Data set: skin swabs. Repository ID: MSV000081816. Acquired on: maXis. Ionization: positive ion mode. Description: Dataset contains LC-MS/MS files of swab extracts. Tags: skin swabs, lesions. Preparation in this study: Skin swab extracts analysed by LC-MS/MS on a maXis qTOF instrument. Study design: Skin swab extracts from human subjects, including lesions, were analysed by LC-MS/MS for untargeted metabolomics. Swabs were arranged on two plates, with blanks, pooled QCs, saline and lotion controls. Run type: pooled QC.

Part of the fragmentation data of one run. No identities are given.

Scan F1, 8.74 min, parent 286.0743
228.120 100
229.113 21
243.886 12
245.872 19
248.287 18
256.910 22
268.157 9
269.100 20
284.327 34

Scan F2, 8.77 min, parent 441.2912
114.030 48
137.131 53
163.146 63
176.042 14
208.069 24
216.072 36
262.032 49
271.240 23
315.169 12
316.161 66
368.189 19
397.205 26
422.168 21
424.417 24
426.384 27
438.506 54
439.271 58
439.415 39
439.503 100

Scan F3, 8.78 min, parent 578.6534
173.147 1
205.062 5
207.103 4
228.119 11
232.058 4
256.113 4
257.251 5
285.165 4
298.310 4
309.082 3
310.308 5
320.951 1
322.052 4
323.018 5
326.078 4
341.885 1
353.256 2
409.208 2
441.727 3
455.678 4
488.184 3
531.074 4
531.454 3
548.602 5
575.279 3
576.637 10
576.712 6
577.123 2
578.657 100

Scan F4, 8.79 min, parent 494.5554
98.981 21
121.014 21
203.874 23
228.119 100
229.119 30
241.024 35
259.042 24
268.297 25
281.906 21
288.074 38
339.307 30
353.268 25
408.102 50
416.195 13
440.233 24
447.412 11
451.057 28
453.773 28
463.430 26
475.304 32
492.399 19
492.544 97

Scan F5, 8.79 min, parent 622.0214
84.090 4
94.062 5
101.060 17
107.967 9
117.088 4
140.906 5
227.211 5
228.121 15
228.910 5
233.171 4
238.972 6
249.984 6
251.192 5
274.941 5
287.149 5
287.927 5
337.168 6
339.251 5
349.963 4
393.972 5
396.941 7
410.804 4
411.769 5
413.264 6
413.969 5
416.947 4
458.912 4
466.363 4
540.993 5
560.542 4
582.925 6
588.848 6
605.896 5
611.093 7
620.425 9
622.030 100

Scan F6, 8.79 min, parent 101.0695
83.023 17
101.068 100

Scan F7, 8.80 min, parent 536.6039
116.108 3
127.083 3
206.133 2
218.147 3
226.106 3
228.117 7
229.118 2
238.004 3
261.187 3
274.837 2
281.078 2
281.294 34
282.278 100
283.088 2
283.192 2
283.281 18
284.291 4
294.927 2
296.320 2
299.304 31
300.310 6
311.035 2
311.305 2
314.006 2
333.023 3
343.905 3
363.793 2
394.436 2
409.944 3
453.782 1
460.014 3
462.949 2
472.801 2
476.371 3
481.270 2
536.609 83

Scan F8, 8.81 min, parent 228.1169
168.919 3
173.087 2
200.970 10
228.119 100

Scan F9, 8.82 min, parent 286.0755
80.950 10
82.959 7
213.004 7
226.115 9
228.119 100
230.860 6
236.084 7
240.030 11
243.882 15
245.130 5
245.879 7
258.899 6
261.898 21
280.898 2
284.331 15

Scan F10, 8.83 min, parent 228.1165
182.960 4
219.978 3
228.119 100

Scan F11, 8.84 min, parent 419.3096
107.965 8
127.148 53
149.023 100
169.037 17
188.130 9
212.145 8
275.160 6
298.340 9
322.861 5
324.964 9
357.198 9
381.867 8
419.304 12

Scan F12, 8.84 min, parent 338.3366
98.106 73
108.091 55
109.113 75
121.101 72
125.130 66
128.109 100
133.920 22
137.131 50
142.120 12
167.144 61
184.164 68
209.194 51
212.195 61
213.098 66
213.201 52
223.200 34
233.228 40
240.226 36
303.317 91
321.312 73

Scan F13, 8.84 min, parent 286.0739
80.946 9
85.094 10
95.084 5
109.955 9
147.113 3
169.994 8
228.119 100
228.240 4
228.262 5
229.135 8
230.962 9
231.262 2
241.139 9
269.227 9
284.294 10

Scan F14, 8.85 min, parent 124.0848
97.033 1
97.961 1
115.962 2
116.114 1
124.086 100

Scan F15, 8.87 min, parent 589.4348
97.115 9
98.982 7
99.080 13
101.095 9
115.070 14
115.111 100
117.090 69
118.092 8
125.080 7
135.100 9
137.104 7
158.120 7
173.115 12
173.154 75
174.155 6
175.133 66
177.125 8
177.153 7
186.137 6
228.114 11
231.146 6
231.195 10
232.160 7
233.170 30
234.172 16
241.023 10
279.230 8
291.211 11
338.894 7
349.256 14
394.414 14
465.301 8
465.331 6
503.870 6
583.025 7
587.557 29

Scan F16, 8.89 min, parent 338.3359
80.947 8
139.102 12
153.194 18
154.134 3
181.159 15
201.977 14
233.126 12
262.034 21
298.306 11
306.891 19
321.257 11
321.322 45
322.310 7
338.338 100

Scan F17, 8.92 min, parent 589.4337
83.088 11
97.103 8
99.078 8
115.074 19
115.110 59
115.141 7
116.079 8
117.090 100
118.094 7
158.126 10
173.118 9
173.153 66
174.159 8
175.130 33
192.895 6
206.126 7
207.134 8
228.116 7
231.207 13
233.174 51
234.155 9
273.155 7
286.107 7
291.217 11
309.325 9
347.275 8
349.251 12
357.215 7
368.272 6
387.257 7
465.372 7
477.300 12
582.442 6
587.196 7
587.541 41
589.428 7

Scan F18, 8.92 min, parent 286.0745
80.945 8
205.106 9
215.882 7
215.905 3
223.936 12
228.118 100
229.130 17
230.890 6
263.878 9
268.229 7
268.261 15
284.198 7
284.297 10
284.331 7

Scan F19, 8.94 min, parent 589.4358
100.104 17
101.094 13
109.068 18
115.113 28
117.092 98
157.125 18
169.054 14
173.152 100
175.132 19
176.136 25
194.116 17
203.160 18
206.134 17
220.108 23
228.115 15
228.136 13
233.170 37
237.755 7
253.079 9
264.059 17
269.990 13
291.214 32
335.248 14
367.288 13
371.224 7
397.013 11
407.291 21
447.300 14
523.424 11
525.965 19
541.382 9
543.383 7
549.017 23
587.415 13
587.551 76
589.438 24

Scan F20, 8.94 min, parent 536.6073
98.982 4
115.072 6
228.116 4
234.179 6
253.044 9
281.291 7
282.276 62
283.285 8
284.281 4
284.333 3
286.068 6
290.793 4
299.305 22
300.312 8
307.106 3
308.296 3
309.087 2
310.310 6
313.161 2
363.787 3
365.159 3
365.966 6
379.148 4
406.816 3
421.232 2
462.969 3
471.802 5
477.284 13
477.423 3
480.988 3
489.806 7
497.893 3
518.313 5
518.490 3
520.517 4
536.612 100

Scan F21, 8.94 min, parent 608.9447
97.104 21
173.115 13
173.154 100
228.118 27
243.189 17
250.123 16
250.959 16
255.158 28
264.095 11
267.002 11
267.117 13
282.267 19
307.296 12
310.304 11
369.267 14
393.182 11
401.844 12
401.897 14
401.991 12
406.319 17
414.776 10
427.295 11
438.195 11
445.270 16
446.273 11
547.425 10
550.618 15
550.642 18
563.366 18
565.557 17
590.585 16
606.414 18
606.692 16
606.723 20
608.948 21

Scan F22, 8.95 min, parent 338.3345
97.067 49
107.090 100
110.102 68
111.113 46
128.105 37
167.181 50
181.159 37
226.215 46
240.069 34
266.257 32
296.319 55
298.030 54
303.336 60
321.318 46

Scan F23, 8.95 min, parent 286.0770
80.944 12
141.128 10
155.042 11
175.063 8
191.028 4
212.043 13
217.164 7
227.200 11
228.119 100
229.127 15
230.067 3
284.291 18
284.329 25

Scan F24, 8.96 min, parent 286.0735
198.095 8
215.887 9
228.121 100
228.254 3
229.120 11
229.775 5
247.083 11
267.269 11
284.180 15
284.324 11

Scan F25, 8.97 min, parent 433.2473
225.126 8
228.119 100
228.162 10
229.132 14
256.106 7
275.162 7
293.171 5
315.179 9
331.077 4
351.137 6
415.351 5

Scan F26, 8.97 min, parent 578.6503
101.072 10
187.143 1
228.123 8
254.233 4
257.116 3
259.052 3
259.139 3
283.167 3
298.352 3
299.356 2
299.802 1
308.061 5
321.024 3
373.237 5
543.256 4
560.448 4
572.424 5
574.815 2
576.638 11
578.656 100

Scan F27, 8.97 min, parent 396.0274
89.059 27
176.998 27
228.119 100
229.131 7
253.138 27
256.125 21
266.090 18
368.119 26
379.312 21

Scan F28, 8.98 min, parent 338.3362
80.948 7
113.096 12
135.116 8
142.121 9
149.095 5
169.156 8
182.869 8
227.221 12
237.205 10
257.214 7
257.240 15
258.861 8
268.264 7
284.117 8
296.324 6
298.271 5
319.305 9
321.312 12
323.311 6
338.340 100

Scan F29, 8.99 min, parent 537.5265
80.950 17
115.112 11
175.142 13
177.115 13
191.059 10
228.119 29
229.118 8
245.053 12
245.806 8
246.812 12
253.048 11
255.250 12
271.254 8
281.295 53
282.278 100
282.313 14
283.276 15
284.332 8
287.838 12
294.067 9
298.333 14
299.305 64
318.788 8
349.259 19
354.894 13
363.789 18
364.791 14
408.778 13
421.218 9
475.209 8
477.302 8
477.385 17
479.353 9
489.818 10
499.251 8
512.830 12

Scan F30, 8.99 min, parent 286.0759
80.952 6
183.171 7
203.147 4
226.105 7
228.118 100
229.115 19
231.838 2
244.131 4
245.151 7
258.115 9
261.901 5
284.290 8
284.331 10
286.075 15

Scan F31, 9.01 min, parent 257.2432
85.098 19
95.085 6
97.062 8
97.098 9
100.117 7
117.087 12
131.104 8
145.122 6
153.126 16
187.168 7
199.966 7
216.075 8
217.133 6
228.196 6
239.239 9
240.236 5
257.247 100

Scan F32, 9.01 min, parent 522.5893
186.152 1
190.902 1
207.035 1
208.032 1
223.061 1
225.040 1
228.119 1
229.124 1
270.308 3
276.201 1
296.327 1
298.344 5
299.344 1
301.085 1
301.140 1
361.040 1
392.023 1
395.303 1
439.329 1
482.998 1
483.299 1
508.339 1
508.399 1
515.892 1
519.469 1
519.571 1
520.460 1
520.579 3
522.595 100

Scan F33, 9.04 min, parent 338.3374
95.084 71
97.067 83
107.082 91
109.101 97
129.089 79
139.103 100
156.140 86
179.175 69
205.196 81
248.115 60
256.254 57
257.058 45
266.253 43
281.261 72
303.305 45
321.310 82

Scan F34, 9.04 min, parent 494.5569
228.126 100
231.135 27
242.278 52
250.254 18
268.294 21
274.796 28
289.095 43
289.788 29
291.888 30
308.059 40
318.795 36
325.297 26
335.849 20
377.212 7
381.114 38
434.355 30
461.271 27
489.808 36
492.263 17
492.553 35

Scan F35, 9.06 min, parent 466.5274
138.135 2
214.257 1
228.121 3
241.273 2
251.111 3
269.223 2
271.322 3
298.146 4
298.357 3
299.113 2
299.348 2
324.098 1
365.367 1
431.824 1
464.493 2
466.532 100

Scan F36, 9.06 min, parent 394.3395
167.179 5
191.022 5
193.073 5
228.119 24
228.158 6
236.050 1
251.166 4
323.254 7
372.209 5
377.176 2
394.345 100

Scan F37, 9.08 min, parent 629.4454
81.028 20
101.095 12
115.073 8
115.112 87
116.117 11
117.091 33
156.133 9
173.153 100
175.130 31
185.130 26
214.154 64
217.178 9
228.121 16
231.189 34
233.176 47
233.234 10
243.172 11
255.153 10
327.759 9
330.239 9
347.275 27
369.257 20
371.233 31
386.274 10
387.276 15
398.386 10
427.306 30
429.283 15
430.288 11
487.330 13
488.321 10
543.379 22
561.395 9
627.472 12

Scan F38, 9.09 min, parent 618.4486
97.097 12
101.096 31
115.075 14
115.111 86
116.116 29
117.091 100
160.143 11
173.098 9
173.128 13
173.152 64
174.156 34
175.130 63
186.964 9
215.163 15
231.162 24
231.193 55
232.194 11
233.173 46
235.197 14
261.201 10
291.222 34
292.226 9
349.253 12
349.291 14
385.253 10
393.972 9
395.282 9
407.311 25
449.229 13
465.331 11
465.360 11
523.373 12
541.384 15
547.522 9
559.512 13
600.453 11

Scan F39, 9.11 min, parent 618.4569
87.041 19
101.097 23
111.115 12
115.074 12
115.112 87
117.090 99
157.121 18
159.134 12
171.135 12
173.111 13
173.153 87
175.132 78
176.132 13
232.193 12
233.175 100
233.203 31
269.999 10
289.199 11
291.217 15
291.241 10
291.931 11
306.078 10
314.244 11
349.256 11
353.272 10
367.258 11
407.293 26
425.313 28
453.981 11
475.982 21
535.405 13
558.021 15
585.099 11
603.531 12
616.477 11
616.585 10

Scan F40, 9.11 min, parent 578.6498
80.957 6
189.014 3
206.143 5
228.117 4
230.129 4
233.173 5
238.997 3
244.847 3
273.139 7
281.288 3
286.075 3
318.992 3
324.288 7
369.957 5
373.018 4
375.103 2
377.324 3
381.337 3
408.926 2
409.988 5
449.256 3
507.432 2
531.445 2
541.292 3
575.398 2
575.512 2
576.167 3
576.640 3
577.029 1
578.657 100
